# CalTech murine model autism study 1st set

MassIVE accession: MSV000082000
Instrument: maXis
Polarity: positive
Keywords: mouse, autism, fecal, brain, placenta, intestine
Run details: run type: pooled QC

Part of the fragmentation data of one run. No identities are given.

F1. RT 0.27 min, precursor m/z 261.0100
s >30%: 80.9469. m 5-30%: 203.0497 82.9439. w <5%: 261.0137.

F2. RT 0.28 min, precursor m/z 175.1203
s >30%: 175.1188. m 5-30%: 116.0685 159.0747 157.9847 150.9397 130.0949 152.9963. w <5%: 115.0324.

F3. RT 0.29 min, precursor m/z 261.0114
s >30%: 80.9469 203.0539. m 5-30%: 82.9433 142.9498 189.0127 200.8592 164.9360 259.1374 204.9445 163.9732 199.0115 83.0221. w <5%: 261.0102.

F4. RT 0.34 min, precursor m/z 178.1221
s >30%: 178.1237. m 5-30%: 119.0499 101.0054 91.0555. w <5%: 151.0232 119.0014 121.0638 159.9673 159.0110 123.0434 118.0867 127.0311 166.9782 161.0092.

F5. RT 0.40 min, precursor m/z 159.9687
s >30%: 159.9668. m 5-30%: 141.9561 97.9662 114.9666 138.0075 107.0114 107.0298 149.9843 142.9603 154.9333 102.9454 100.9987 113.9321 132.9723. w <5%: 133.9704.

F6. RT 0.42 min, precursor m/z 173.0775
s >30%: 173.0786. m 5-30%: 84.9592 143.9940 138.9921 125.9880 121.9798 163.0631 166.9831 154.9612.

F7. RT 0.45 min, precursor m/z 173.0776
s >30%: 173.0758. m 5-30%: 84.9593 155.9794 162.0033 94.0631 118.9225 125.9836 131.9275 137.0948 145.0002 150.0125 115.0377 142.9498 111.0136 120.9567.

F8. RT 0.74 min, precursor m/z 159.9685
s >30%: 159.9670 141.9603 97.9677. m 5-30%: 115.9766 135.9461 79.0189 101.0036 132.9576 113.9552 118.9403 131.9706 149.9822 90.9436 125.9847.

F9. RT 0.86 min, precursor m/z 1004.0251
s >30%: 943.9865. m 5-30%: 945.0275 944.9500 219.9026 420.4212 536.5280 232.9200 922.0498 964.0724 718.8965 560.7405 86.9058 790.0707 745.4046 840.8014 635.2261 945.9673 360.9687 909.3473 627.3051 818.7111. w <5%: 791.8377 247.9202 885.5252 911.0036 604.7750 655.6915 666.3526.

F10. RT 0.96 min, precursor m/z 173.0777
s >30%: 173.0780 84.9598. m 5-30%: 162.0067 150.9673 125.9827 109.1001. w <5%: 102.9692 127.9808 149.9299.

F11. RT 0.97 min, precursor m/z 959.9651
s >30%: 959.9579. m 5-30%: 957.9900 466.8917 308.9395 687.4410 297.0269 677.9794 287.2518 80.9465 817.1201 921.9976. w <5%: 671.9112 753.6530 564.7284 608.8016 913.7015 825.9595 500.6841 793.7078 830.6376.

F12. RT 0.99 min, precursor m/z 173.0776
s >30%: 173.0798 84.9589. m 5-30%: 131.9307 143.9971 125.9854 78.9826 150.0114 133.9243 90.9032 166.9822.

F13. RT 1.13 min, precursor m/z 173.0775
s >30%: 173.0779 84.9571. m 5-30%: 162.0113 150.0153 125.9860 155.1090 154.9425 149.9396 148.9901 167.0177 116.0090 155.9751 130.9581 135.9400 166.9921 120.9808 139.0189 126.0902 143.0294 167.9707 132.8985 144.0015. w <5%: 128.9812 127.9831.

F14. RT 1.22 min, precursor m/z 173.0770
s >30%: 173.0793 84.9595. m 5-30%: 143.9967 153.9568 120.9799 133.9472 84.0489 125.9873 154.9355 159.0007 155.9780 166.9861 150.0060. w <5%: 167.9486 133.9257 149.0002.

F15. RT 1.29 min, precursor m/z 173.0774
s >30%: 173.0783. m 5-30%: 162.0095 84.9609 149.9603 125.9862 121.0065 125.9691 154.9627 120.9712 131.9293 102.9729. w <5%: 167.9405.

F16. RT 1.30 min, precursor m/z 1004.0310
s >30%: 943.9948. m 5-30%: 486.5059 703.8286 445.9135 89.0705 398.9221 575.3768 743.6967 759.8254 943.6315 727.2491 944.9598 254.9653 452.9366 806.4023 509.9142 945.0126 960.9326 944.1190.

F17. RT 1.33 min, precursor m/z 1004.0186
s >30%: 943.9971. m 5-30%: 946.0093 944.9973 922.0036 390.3955 84.9065 478.9160 331.2524 453.8980 773.5015 945.6329 734.1166 946.2961 815.2014 878.5874. w <5%: 800.8063 936.2727.

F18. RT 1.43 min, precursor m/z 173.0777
s >30%: 173.0779. m 5-30%: 84.9578 133.9760 162.0080 145.9483 148.0048 120.9790 139.0204 144.0016 125.9537 127.9202.

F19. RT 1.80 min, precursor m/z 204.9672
s >30%: 188.0693 118.0631. m 5-30%: 146.0596 159.0866 162.9762 144.0793 115.0508 147.0643 189.0730 194.9937 143.0723 202.9816 132.0760. w <5%: 194.9451 178.9638 142.0624.

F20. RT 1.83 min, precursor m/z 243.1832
s >30%: 243.1839. m 5-30%: 202.1091 193.1406 102.0891 128.1065 195.7885 123.1156 214.9271 143.0971 177.0000. w <5%: 103.0897 148.9486 186.1294 127.0402 162.9297 131.0011 184.1674 131.9719 207.0033 195.9627 175.7926.

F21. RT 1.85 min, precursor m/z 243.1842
s >30%: 243.1830. m 5-30%: 193.1398 102.0903 123.1177 85.0661 102.9739 151.9407 193.1006 200.9756 103.0827 224.9161. w <5%: 184.1633 178.9675 129.0961 184.9784.

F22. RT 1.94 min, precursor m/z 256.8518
s >30%: 256.8525 102.0911 193.1372. m 5-30%: 123.1162 202.0947 194.1365 233.0234 238.1628 202.1433 85.0644 203.9242 223.0473 130.9998 231.0916 235.9557 214.9981 217.9628 187.0255 232.0507 128.1089 239.1472 185.1641 245.1420.

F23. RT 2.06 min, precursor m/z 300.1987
s >30%: 300.1999 193.1379. m 5-30%: 123.1185 102.0904 216.1217 167.0234 202.1050 81.0693. w <5%: 159.0744 115.0268 145.0466 79.0528 228.1223 114.9227 161.0117 167.0765 83.0816 136.0611 157.0957 169.9331 246.9922 243.1284 203.9772 228.0976 257.2504 217.1105 99.0451 230.9777.

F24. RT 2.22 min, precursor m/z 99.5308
s >30%: 96.0090 87.0053 97.0249. m 5-30%: 86.0068 87.1101 90.9457.

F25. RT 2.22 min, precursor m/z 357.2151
s >30%: 357.2146 250.1564 216.1186 202.1070. m 5-30%: 159.0647 143.0939 284.1926 324.2106 251.1635 252.1192 355.2422 115.0412 277.1391 128.1057 204.1176 145.0408 256.1954 300.9005 355.2868 216.0759 123.1177. w <5%: 217.1328 232.9998 291.1987 298.8969 142.8831 217.0678 242.1364.

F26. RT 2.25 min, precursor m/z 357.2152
s >30%: 357.2175 250.1544. m 5-30%: 202.1134 216.1254 159.0622 217.1312 115.0350 129.0212 250.0751 179.0141 85.0856 355.2487 177.0142 99.0435 302.0985 179.1422 123.1141 143.0939 194.9911 245.0409 242.1341 145.0389 216.0573 298.9474 261.0519 269.1174 271.0537 161.2117.

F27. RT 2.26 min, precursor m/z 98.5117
s >30%: 87.0025 96.0114. m 5-30%: 86.1051.

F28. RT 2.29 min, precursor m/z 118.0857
s >30%: 118.0849. m 5-30%: 116.0030.

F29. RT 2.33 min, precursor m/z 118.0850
s >30%: 118.0853. m 5-30%: 110.9882 96.9957 94.0155 109.0182.

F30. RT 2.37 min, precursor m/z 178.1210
s >30%: 178.1243 167.0256. m 5-30%: 168.0069 143.0862 157.0108 131.0027 100.9990 155.0271 165.0761 116.9744 149.0084 164.0055 166.9915 111.1177 133.1010 145.0023 154.9381. w <5%: 98.9655.

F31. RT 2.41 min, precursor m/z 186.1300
s >30%: 163.1143 186.1269. m 5-30%: 165.1169 125.0306 145.1051 134.0111 177.0073 93.0368 75.0228 181.1306 114.9717 105.0312 143.9623 145.9572.

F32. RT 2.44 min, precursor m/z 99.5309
s >30%: 87.0049 96.0091 88.0207.

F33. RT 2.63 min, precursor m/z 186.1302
s >30%: 186.1280 163.1147 181.1265. m 5-30%: 145.1039 165.8901 164.1103 121.0698 136.9521 75.0265 130.9986 169.9805 181.0107 84.9572 163.9352 168.9925 182.1300 102.9711 163.0858 162.0072. w <5%: 117.9784.

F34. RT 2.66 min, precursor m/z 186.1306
s >30%: 186.1298 163.1140 181.1252. m 5-30%: 145.1066 174.0766 75.0252 135.0797 166.9953 140.9959 164.9850 149.0070 167.0245 178.9888 79.0209. w <5%: 139.9704 177.0180 174.9710 181.9523 98.9740 143.9936 148.9647 158.9934.

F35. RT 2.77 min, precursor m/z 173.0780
s >30%: 173.0784. m 5-30%: 150.0145 132.0009 151.0421 82.8856 131.9295 117.0653 161.0793. w <5%: 149.9422 83.9728 153.9541 132.8910.

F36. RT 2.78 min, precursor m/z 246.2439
s >30%: 162.9811 99.0207 148.9356 227.0233 183.1773 241.0144 221.0348 131.0032 159.0070 215.1143 228.2348 114.9523 191.0079.

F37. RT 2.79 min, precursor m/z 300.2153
s >30%: 300.2188 128.0707. m 5-30%: 142.0845 188.0888 254.2068 129.0749 143.0865 169.1423 177.1141 150.0043 279.1165 189.0917 85.0641 243.2948 257.0114. w <5%: 166.9777 237.9976 173.0922 189.0667 294.9950 173.0776 234.2295 219.0551 262.2574 211.1115 267.1912.

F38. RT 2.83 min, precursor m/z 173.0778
s >30%: 173.0778. m 5-30%: 150.0106. w <5%: 155.1012 133.1037 163.0719 149.9385 134.0044 90.9034.

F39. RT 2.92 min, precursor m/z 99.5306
s >30%: 87.0035 96.0100.

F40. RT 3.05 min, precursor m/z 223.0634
s >30%: 223.0613 207.0285 97.9663 123.0016 187.0840 198.0148 120.0875. m 5-30%: 178.1195 76.0396 84.0434 181.9851 209.0127 195.1243 199.9950 206.9705 159.9700.

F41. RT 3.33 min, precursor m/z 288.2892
s >30%: 288.2924. m 5-30%: 149.0114 133.1009 249.0291 115.0614 243.1054 268.0064 237.0236 275.1982 272.2885 238.9798.

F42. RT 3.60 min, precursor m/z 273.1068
s >30%: 273.1069 206.0768 133.1026. m 5-30%: 111.0190 119.0822 221.0284 251.0418 254.1030 215.0716 159.0129 135.0799 108.0890 207.9952 172.0690 131.0034 185.0174 262.0097 132.0057 126.0179 166.8657 225.0202 255.0976 149.0117 216.0251 256.2569 136.0836 178.0584 144.9593.

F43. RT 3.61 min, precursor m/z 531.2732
s >30%: 119.0849 437.1935 531.2782. m 5-30%: 133.0642 397.2011 263.1387 118.0766 82.0367 289.9631 412.1791 428.8826 125.0758 288.1490 438.1937 171.0338 457.1569 146.1029 415.2156 472.2272 509.5087 131.0009 471.0439 91.0495 307.0824 322.0470 324.1385 243.1040 336.0592.

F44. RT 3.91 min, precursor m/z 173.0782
s >30%: 173.0770 150.0151. m 5-30%: 131.9299 132.0038 130.0636 149.9387 149.9817. w <5%: 162.0066 150.9431 90.8987 171.1106 87.0439.

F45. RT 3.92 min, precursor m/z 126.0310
s >30%: 84.9589. m 5-30%: 123.0231 117.0288 114.0328 114.0166 113.9915 118.9996.

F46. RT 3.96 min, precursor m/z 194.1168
s >30%: 194.1146. m 5-30%: 135.0448 131.0025 89.0609 177.0065 121.0251 167.0088 185.0252 157.0071 132.0068 133.0888 115.0358 188.9653. w <5%: 178.0863.

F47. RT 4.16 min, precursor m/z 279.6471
s >30%: 198.9723 213.0651 185.0086 137.1294 246.9694 177.0086 188.0111 207.0690 176.9730 233.0427 172.9586 185.9391 190.0329 252.1431 261.0474 240.0930 249.0630 184.0750 208.0439 228.0893. m 5-30%: 125.0003 174.1043 180.9964 224.1027.

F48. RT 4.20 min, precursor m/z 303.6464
s >30%: 240.1032 273.0096 269.2173 144.0995 184.9887 236.9042 158.1088 177.0125 268.9541 94.0702 245.9908 261.8427 162.9447 216.9655 124.9979 143.1051 275.1325 231.0565 104.1036 156.8904 262.0566 274.9021. m 5-30%: 135.1079 284.0198 219.1366 228.9818 224.1092 233.9159.

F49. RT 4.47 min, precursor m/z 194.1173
s >30%: 194.1144 135.0430 133.0855. m 5-30%: 174.9562 177.0106 167.0714 152.9440 170.9138.

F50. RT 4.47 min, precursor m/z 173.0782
s >30%: 173.0770. m 5-30%: 149.9439 150.0153 89.9555 149.9647 131.9281.

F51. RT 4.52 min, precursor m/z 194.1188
s >30%: 194.1199. m 5-30%: 135.0460 136.0514 184.0132 149.0141 184.1294 111.9464 167.0279. w <5%: 188.9632 137.1401.
